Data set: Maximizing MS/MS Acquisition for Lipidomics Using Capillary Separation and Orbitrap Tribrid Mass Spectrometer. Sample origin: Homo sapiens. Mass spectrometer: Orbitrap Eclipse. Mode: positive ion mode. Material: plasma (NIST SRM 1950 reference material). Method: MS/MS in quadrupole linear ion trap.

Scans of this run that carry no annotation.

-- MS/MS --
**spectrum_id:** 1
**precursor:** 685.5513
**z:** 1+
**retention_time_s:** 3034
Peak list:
85.031(54)
184.102(84)
225.265(101)
299.012(55)
302.280(53)
342.003(62)
356.028(162)
358.967(76)
360.051(69)
429.216(108)
430.055(134)
518.781(60)
570.560(1000)
621.106(115)

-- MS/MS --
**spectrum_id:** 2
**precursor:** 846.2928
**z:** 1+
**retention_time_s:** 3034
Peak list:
149.011(404)
166.968(287)
221.077(1000)
224.922(803)
239.094(917)
286.087(454)
299.098(840)
354.826(222)
368.996(429)
373.140(237)
473.930(288)
549.286(277)
549.872(384)
603.446(247)

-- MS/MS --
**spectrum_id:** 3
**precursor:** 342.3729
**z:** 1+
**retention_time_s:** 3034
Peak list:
54.915(298)
56.974(796)
57.930(219)
68.990(185)
71.052(485)
73.064(295)
73.954(314)
84.984(504)
90.954(328)
99.017(1000)
99.896(289)
102.032(284)
286.219(314)
307.267(194)

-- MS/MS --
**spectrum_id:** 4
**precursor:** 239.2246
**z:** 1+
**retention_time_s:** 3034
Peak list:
56.948(178)
71.006(123)
73.048(469)
89.027(273)
91.126(466)
95.053(85)
102.109(557)
105.042(402)
123.030(104)
132.951(129)
165.141(90)
197.027(92)
211.091(89)
221.094(1000)

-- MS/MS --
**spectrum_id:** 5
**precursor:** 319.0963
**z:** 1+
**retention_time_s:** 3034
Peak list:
80.982(81)
84.955(82)
98.992(1000)
104.960(98)
112.996(92)
120.975(499)
122.843(83)
146.977(82)
149.024(192)
177.110(91)
218.861(113)
225.020(215)
259.244(113)
308.964(104)

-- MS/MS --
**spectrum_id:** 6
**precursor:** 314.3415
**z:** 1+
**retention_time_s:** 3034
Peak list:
54.924(554)
57.042(93)
81.040(319)
91.007(1000)
92.055(624)
99.002(94)
149.029(385)
149.959(343)
153.146(42)
225.087(635)
226.046(68)

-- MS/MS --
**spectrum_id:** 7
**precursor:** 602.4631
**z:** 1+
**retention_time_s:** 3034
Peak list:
81.090(323)
93.046(142)
95.099(220)
97.095(118)
102.096(1000)
110.992(128)
123.162(149)
399.739(177)
412.696(235)
413.105(97)
427.715(294)
428.063(176)
442.340(101)
567.403(155)

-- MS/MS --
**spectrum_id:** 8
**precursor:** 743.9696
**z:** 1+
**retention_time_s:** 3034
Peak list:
356.674(86)
384.652(87)
399.691(90)
441.804(91)
454.835(370)
470.029(147)
483.886(80)
484.893(93)
496.825(404)
511.814(895)
537.652(87)
538.926(1000)
578.442(83)
620.923(987)

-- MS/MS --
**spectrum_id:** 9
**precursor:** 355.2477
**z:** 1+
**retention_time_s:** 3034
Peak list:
56.976(129)
73.005(711)
90.985(629)
109.123(42)
165.037(40)
249.079(114)
267.182(112)
268.896(147)
284.976(1000)

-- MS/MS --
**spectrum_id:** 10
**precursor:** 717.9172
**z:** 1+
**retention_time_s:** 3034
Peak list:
183.943(491)
357.049(485)
386.780(809)
400.678(399)
401.718(434)
428.734(745)
470.744(1000)
495.747(624)
512.835(579)
516.824(449)
523.792(981)
544.820(445)
565.852(652)
580.877(667)

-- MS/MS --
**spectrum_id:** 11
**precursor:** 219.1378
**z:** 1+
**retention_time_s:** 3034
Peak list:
44.998(82)
54.937(55)
83.054(84)
84.060(54)
100.042(1000)
101.103(72)
111.038(141)
112.103(175)
128.919(41)
155.107(76)
156.113(279)
174.086(147)
200.226(41)

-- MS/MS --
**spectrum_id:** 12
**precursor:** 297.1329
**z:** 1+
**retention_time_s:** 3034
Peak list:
54.915(255)
57.035(235)
68.983(125)
72.991(265)
80.990(100)
90.992(230)
92.991(94)
97.062(101)
111.140(99)
225.066(437)
225.901(203)
227.024(1000)
281.069(97)
282.918(180)

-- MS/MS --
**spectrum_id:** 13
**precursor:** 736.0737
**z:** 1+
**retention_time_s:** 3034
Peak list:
74.004(176)
102.081(1000)
184.163(297)
398.869(169)
424.840(131)
426.676(118)
467.040(216)
495.708(121)
508.699(156)
509.110(249)
523.932(441)
551.162(315)
555.968(275)
713.381(206)

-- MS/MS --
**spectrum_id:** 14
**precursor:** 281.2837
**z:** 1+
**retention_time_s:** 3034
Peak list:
56.936(502)
71.054(229)
73.060(604)
80.979(310)
91.068(853)
94.991(210)
123.034(224)
149.079(227)
149.976(262)
150.875(229)
165.082(207)
239.005(257)
265.015(440)
266.992(1000)

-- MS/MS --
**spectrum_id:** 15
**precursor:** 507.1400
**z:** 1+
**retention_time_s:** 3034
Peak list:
88.056(166)
102.082(243)
123.039(1000)
124.042(230)
201.258(96)
227.018(132)
353.859(431)
373.231(132)
382.244(189)
391.195(111)
411.080(113)
412.099(338)
423.784(497)
465.537(126)

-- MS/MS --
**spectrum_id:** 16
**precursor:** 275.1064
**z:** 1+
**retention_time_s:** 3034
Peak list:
56.993(168)
104.941(1000)
109.040(267)
123.134(308)
133.053(165)
135.084(146)
145.050(152)
149.179(144)
177.148(174)
197.022(449)
201.172(194)
215.046(164)
219.015(175)
257.285(327)

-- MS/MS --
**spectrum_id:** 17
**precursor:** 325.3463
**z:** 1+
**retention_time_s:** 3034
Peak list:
56.987(1000)
68.975(314)
71.050(316)
83.019(302)
95.039(322)
96.956(270)
101.966(169)
123.108(143)
150.992(118)
237.137(187)
265.221(127)
268.950(129)
284.986(121)
307.231(230)

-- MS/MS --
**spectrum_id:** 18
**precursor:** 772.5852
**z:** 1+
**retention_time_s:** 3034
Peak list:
149.020(53)
184.129(1000)
221.063(135)
224.970(217)
239.042(158)
294.958(126)
299.003(118)
369.249(59)

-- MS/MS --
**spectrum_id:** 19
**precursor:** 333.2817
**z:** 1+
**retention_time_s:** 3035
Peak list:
56.940(459)
68.918(384)
70.968(438)
85.111(409)
95.106(786)
97.092(463)
98.951(653)
119.131(465)
121.011(416)
133.050(508)
147.103(557)
149.058(1000)
197.039(898)
315.311(636)

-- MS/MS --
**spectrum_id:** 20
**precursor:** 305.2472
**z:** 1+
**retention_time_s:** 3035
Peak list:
69.059(340)
70.983(59)
72.948(46)
88.066(82)
99.104(120)
102.101(57)
111.093(1000)
112.950(177)
199.089(53)
215.101(97)
286.267(45)

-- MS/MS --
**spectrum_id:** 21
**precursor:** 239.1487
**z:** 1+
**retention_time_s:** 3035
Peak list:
57.071(331)
58.896(579)
68.890(189)
81.006(170)
95.052(333)
97.109(234)
107.065(240)
109.008(166)
118.958(179)
130.986(193)
135.106(208)
181.009(288)
219.174(212)
237.081(1000)

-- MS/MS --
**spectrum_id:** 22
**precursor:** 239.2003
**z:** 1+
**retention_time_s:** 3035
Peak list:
44.977(390)
56.991(195)
71.095(71)
73.029(437)
82.928(83)
89.024(266)
91.049(477)
95.114(106)
102.088(499)
104.983(249)
123.039(150)
133.005(85)
149.088(69)
221.161(1000)

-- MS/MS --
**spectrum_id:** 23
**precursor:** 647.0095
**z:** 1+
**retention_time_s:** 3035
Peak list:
356.701(422)
371.706(295)
398.757(1000)
422.766(283)
440.754(527)
455.554(319)
455.857(361)
464.800(402)
482.834(686)
506.856(313)
522.021(386)
537.053(307)
547.073(294)
548.946(486)

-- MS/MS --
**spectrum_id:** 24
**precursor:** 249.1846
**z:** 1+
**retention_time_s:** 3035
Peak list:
56.941(961)
58.888(574)
78.979(302)
81.054(754)
83.054(231)
88.095(225)
104.928(316)
118.038(639)
162.195(900)
193.924(384)
203.991(344)
207.995(291)
221.923(214)
232.089(1000)

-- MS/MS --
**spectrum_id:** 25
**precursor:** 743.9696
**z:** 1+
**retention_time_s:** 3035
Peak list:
412.774(172)
413.753(394)
428.902(204)
455.834(494)
469.944(250)
470.823(205)
496.751(230)
497.780(646)
512.977(809)
526.912(228)
538.807(188)
539.969(1000)
621.773(549)
622.088(350)

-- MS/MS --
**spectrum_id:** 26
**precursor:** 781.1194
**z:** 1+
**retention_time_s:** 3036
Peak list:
184.140(173)
383.813(124)
467.709(266)
482.717(165)
509.844(271)
525.038(271)
550.988(128)
551.986(1000)
556.936(340)
576.551(167)
583.945(361)
587.966(152)
598.624(189)
722.550(193)

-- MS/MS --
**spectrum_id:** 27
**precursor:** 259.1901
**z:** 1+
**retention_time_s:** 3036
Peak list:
54.981(296)
56.945(513)
69.054(381)
98.966(539)
100.975(924)
118.928(412)
122.993(1000)
129.010(530)
147.042(586)
149.086(500)
175.094(447)
177.133(431)
213.134(330)
241.245(347)

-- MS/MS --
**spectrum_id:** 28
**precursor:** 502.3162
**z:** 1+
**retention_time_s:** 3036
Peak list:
74.062(110)
88.095(1000)
102.013(90)
176.959(49)
359.196(50)

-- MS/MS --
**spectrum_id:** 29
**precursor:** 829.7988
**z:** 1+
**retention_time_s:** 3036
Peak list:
183.995(231)
523.450(309)
570.599(1000)
571.074(92)

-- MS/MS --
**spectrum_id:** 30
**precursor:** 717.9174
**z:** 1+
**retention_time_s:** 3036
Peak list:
87.986(271)
184.108(1000)
401.930(273)
402.667(247)
428.905(513)
471.694(458)
485.829(320)
496.997(305)
512.729(265)
513.842(277)
523.785(255)
524.808(488)
539.791(271)
609.069(448)
